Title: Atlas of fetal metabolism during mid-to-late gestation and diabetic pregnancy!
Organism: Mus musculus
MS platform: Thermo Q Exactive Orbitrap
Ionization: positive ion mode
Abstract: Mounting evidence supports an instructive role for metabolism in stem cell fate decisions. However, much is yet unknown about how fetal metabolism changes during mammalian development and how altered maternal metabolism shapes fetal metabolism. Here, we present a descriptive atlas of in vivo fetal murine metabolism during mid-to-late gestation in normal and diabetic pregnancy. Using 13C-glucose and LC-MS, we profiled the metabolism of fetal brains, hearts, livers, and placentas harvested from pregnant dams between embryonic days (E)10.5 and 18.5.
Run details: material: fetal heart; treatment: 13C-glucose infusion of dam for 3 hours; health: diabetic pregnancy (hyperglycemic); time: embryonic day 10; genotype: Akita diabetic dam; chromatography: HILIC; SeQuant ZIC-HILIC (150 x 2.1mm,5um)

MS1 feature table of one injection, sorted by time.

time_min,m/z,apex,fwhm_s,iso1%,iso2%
3.51,283.2751,4.9e4,44,-,-
3.51,261.0287,4.7e4,51,-,-
3.51,246.1145,3.6e4,42,-,-
3.51,238.1284,2.8e4,51,-,-
3.51,648.3274,2.2e4,16,-,-
3.51,221.1154,2.0e4,36,-,-
3.51,141.0296,1.9e4,36,-,-
3.57,162.0663,4.7e4,29,-,-
3.57,99.0558,2.5e4,32,-,-
3.57,242.1133,2.3e4,35,-,-
3.57,277.1993,2.0e4,42,-,-
3.62,184.0971,1.4e5,60,-,-
3.62,212.0124,5.1e4,69,-,-
3.62,317.0996,4.2e4,48,-,-
3.62,258.1085,4.0e4,42,-,-
3.62,407.1517,3.8e4,38,-,-
3.62,519.2486,2.7e4,42,-,-
3.62,299.1270,2.7e4,32,-,-
3.62,159.0766,2.1e4,26,-,-
3.62,213.0520,2.0e4,35,-,-
3.68,257.2223,1.8e5,23,16,-
3.68,137.0591,8.0e4,41,-,-
3.68,156.0404,7.6e4,26,-,-
3.68,180.0867,7.3e4,35,-,-
3.68,218.0459,6.8e4,38,-,-
3.68,125.0712,5.7e4,286,-,-
3.68,464.2063,5.2e4,60,-,-
3.68,138.0220,4.9e4,38,-,-
3.68,127.0158,4.7e4,35,-,-
3.68,220.1092,3.6e4,45,-,-
3.68,347.1495,3.5e4,26,-,-
3.68,140.0707,2.8e4,94,-,-
3.68,186.0763,2.7e4,82,-,-
3.68,271.0939,2.5e4,51,-,-
3.68,365.2070,2.4e4,79,-,-
3.68,236.1130,2.3e4,48,-,-
3.68,115.1234,2.0e4,51,-,-
3.68,231.1431,1.8e4,23,-,-
3.68,178.0535,1.7e4,23,-,-
3.68,199.0731,1.7e4,26,-,-
3.73,167.0452,7.4e4,42,-,-
3.73,303.1340,5.8e4,48,-,-
3.73,293.2586,4.0e4,35,-,-
3.73,90.0556,3.8e4,51,-,-
3.73,355.1723,3.2e4,20,-,-
3.73,165.1136,2.9e4,185,-,-
3.73,100.1124,2.5e4,79,-,-
3.78,182.1025,1.3e5,51,-,-
3.78,115.0870,1.0e5,19,-,-
3.78,114.0541,6.5e4,69,-,-
3.78,179.0915,5.7e4,44,-,-
3.78,165.0760,5.5e4,51,-,-
3.78,114.0708,4.3e4,28,-,-
3.78,255.1441,4.2e4,54,-,-
3.78,114.0988,3.2e4,38,-,-
3.78,114.0698,2.9e4,29,-,-
3.78,215.1028,2.8e4,66,-,-
3.78,234.1702,2.4e4,54,-,-
3.78,395.3382,1.9e4,19,-,-
3.84,144.0657,2.2e5,57,8,-
3.84,199.1569,2.1e5,29,25,-
3.84,200.2374,1.1e5,38,-,-
3.84,155.0452,9.6e4,44,-,-
3.84,115.0636,6.2e4,38,-,-
3.84,227.1250,5.8e4,28,-,-
3.84,299.1966,5.4e4,88,-,-
3.84,136.0486,4.5e4,35,-,-
3.84,125.0600,4.0e4,47,-,-
3.84,140.0455,2.7e4,38,-,-
3.84,182.0816,2.4e4,45,-,-
3.84,182.0563,2.3e4,35,-,-
3.84,175.1079,2.3e4,29,-,-
3.89,325.1538,1.0e5,35,-,-
3.89,114.0794,5.3e4,34,-,-
3.89,114.0624,4.1e4,34,-,-
3.89,242.1580,4.1e4,157,-,-
3.89,258.1551,2.8e4,35,-,-
3.89,136.0793,2.8e4,22,-,-
3.89,211.1178,2.5e4,25,-,-
3.95,158.0813,1.1e5,125,-,-
3.95,300.1207,1.0e5,48,-,-
3.95,166.0728,6.3e4,41,-,-
3.95,166.0781,5.9e4,19,-,-
3.95,226.0823,5.3e4,38,-,-
3.95,288.0917,5.1e4,19,-,-
3.95,320.2695,4.5e4,44,-,-
3.95,243.2067,4.3e4,19,-,-
3.95,385.1969,3.8e4,19,-,-
3.95,208.0641,3.0e4,47,-,-
3.95,171.0765,2.6e4,101,-,-
3.95,191.0452,2.4e4,22,-,-
3.95,361.1426,2.3e4,19,-,-
3.95,317.2073,2.0e4,38,-,-
3.95,205.1185,1.6e4,22,-,-
4.00,185.0575,1.3e5,41,-,-
4.00,150.0763,8.5e4,34,-,-
4.00,166.0288,7.7e4,28,-,-
4.00,237.0870,7.0e4,25,-,-
4.00,198.1338,5.2e4,37,-,-
4.00,212.0868,4.9e4,76,-,-
4.00,154.0500,4.6e4,107,-,-
4.00,114.0811,4.2e4,25,-,-
4.00,241.1282,3.8e4,41,-,-
4.00,324.1289,3.8e4,35,-,-
4.00,652.3762,3.8e4,25,-,-
4.00,210.0504,3.7e4,34,-,-
4.00,294.1547,3.7e4,44,-,-
4.00,167.0339,3.5e4,22,-,-
4.00,166.1149,3.1e4,28,-,-
4.00,188.0683,2.4e4,18,-,-
4.00,254.1235,1.9e4,19,-,-
4.05,270.1547,1.4e5,44,-,-
4.05,377.1740,1.4e5,31,17,-
4.05,149.0810,1.2e5,34,-,-
4.05,311.1508,6.9e4,34,-,-
4.05,180.0326,5.2e4,34,-,-
4.05,149.0599,4.8e4,28,-,-
4.05,404.2184,4.5e4,28,-,-
4.05,103.0548,4.2e4,25,-,-
4.05,131.0705,4.0e4,37,-,-
4.05,298.1147,3.3e4,38,-,-
4.05,350.1360,2.5e4,19,-,-
4.05,118.0655,2.4e4,28,-,-
4.05,126.0664,2.1e4,34,-,-
4.05,203.1392,2.0e4,22,-,-
4.05,325.1759,1.9e4,15,-,-
4.05,190.0864,1.7e4,12,-,-
4.10,258.0811,1.7e5,40,-,-
4.10,328.1772,1.6e5,31,-,-
4.10,302.1386,1.3e5,57,17,-
4.10,505.2333,1.1e5,69,27,-
4.10,302.1597,9.5e4,25,-,-
4.10,166.1105,9.2e4,19,-,-
4.10,265.1392,8.2e4,40,-,-
4.10,400.1611,7.4e4,37,-,-
4.10,476.2297,7.0e4,22,-,-
4.10,406.1333,4.6e4,18,-,-
4.10,257.0850,4.6e4,31,-,-
4.10,222.1700,4.5e4,15,-,-
4.10,266.1398,4.1e4,34,-,-
4.10,372.2433,4.0e4,120,-,-
4.10,327.1810,4.0e4,31,-,-
4.10,227.1390,3.6e4,50,-,-
4.10,207.0396,3.4e4,41,-,-
4.10,414.2138,3.3e4,25,-,-
4.10,131.0494,3.0e4,28,-,-
4.10,237.1962,2.6e4,324,-,-
4.10,407.0958,2.5e4,28,-,-
4.10,89.0603,2.4e4,25,-,-
4.10,152.0378,1.9e4,31,-,-
4.15,333.1325,1.9e5,25,-,-
4.15,205.0474,1.1e5,44,-,-
4.15,445.2228,8.3e4,22,-,-
4.15,263.1102,6.2e4,38,-,-
4.15,166.0954,5.9e4,22,-,-
4.15,137.0752,5.5e4,18,-,-
4.15,332.1364,5.3e4,25,-,-
4.15,383.2069,3.7e4,34,-,-
4.15,329.0843,3.1e4,34,-,-
4.15,394.1993,2.6e4,15,-,-
4.15,493.1965,2.1e4,31,-,-
4.20,280.1439,1.7e5,31,12,47
4.20,384.2033,1.4e5,34,-,-
4.20,166.0639,9.6e4,31,-,-
4.20,137.0393,6.5e4,31,-,-
4.20,88.0546,6.3e4,13,-,-
4.20,88.0671,6.3e4,13,-,-
4.20,83.0498,6.3e4,34,-,-
4.20,166.0310,6.1e4,28,-,-
4.20,447.1813,4.2e4,18,-,-
4.20,263.1297,3.9e4,25,-,-
4.20,442.2262,2.9e4,22,-,-
4.20,201.0734,2.7e4,34,-,-
4.20,163.1070,2.6e4,25,-,-
4.20,349.1066,2.0e4,12,-,-
4.20,178.0356,1.7e4,53,-,-
4.20,151.0755,1.6e4,31,-,-
4.25,101.0602,2.2e5,34,-,-
4.25,254.1405,1.8e5,25,-,-
4.25,297.1704,1.8e5,31,-,-
4.25,114.0554,1.4e5,53,-,-
4.25,302.1256,1.1e5,25,-,-
4.25,224.1493,6.9e4,13,-,-
4.25,254.1596,6.3e4,15,-,-
4.25,368.2084,5.8e4,25,-,-
4.25,469.2063,5.8e4,22,-,-
4.25,237.1140,5.5e4,25,-,-
4.25,161.1003,5.0e4,56,-,-
4.25,88.0851,4.8e4,13,-,-
4.25,253.1442,4.7e4,28,-,-
4.25,259.0961,4.1e4,25,-,-
4.25,299.1629,2.9e4,13,-,-
4.25,402.1405,2.8e4,28,-,-
4.25,514.2103,2.7e4,25,-,-
4.25,186.1233,2.4e4,72,-,-
4.25,157.1700,2.4e4,19,-,-
4.25,425.1993,2.2e4,19,-,-
4.25,337.1969,1.9e4,25,-,-
4.25,307.1862,1.8e4,13,-,-
4.31,252.1249,1.9e5,28,26,-
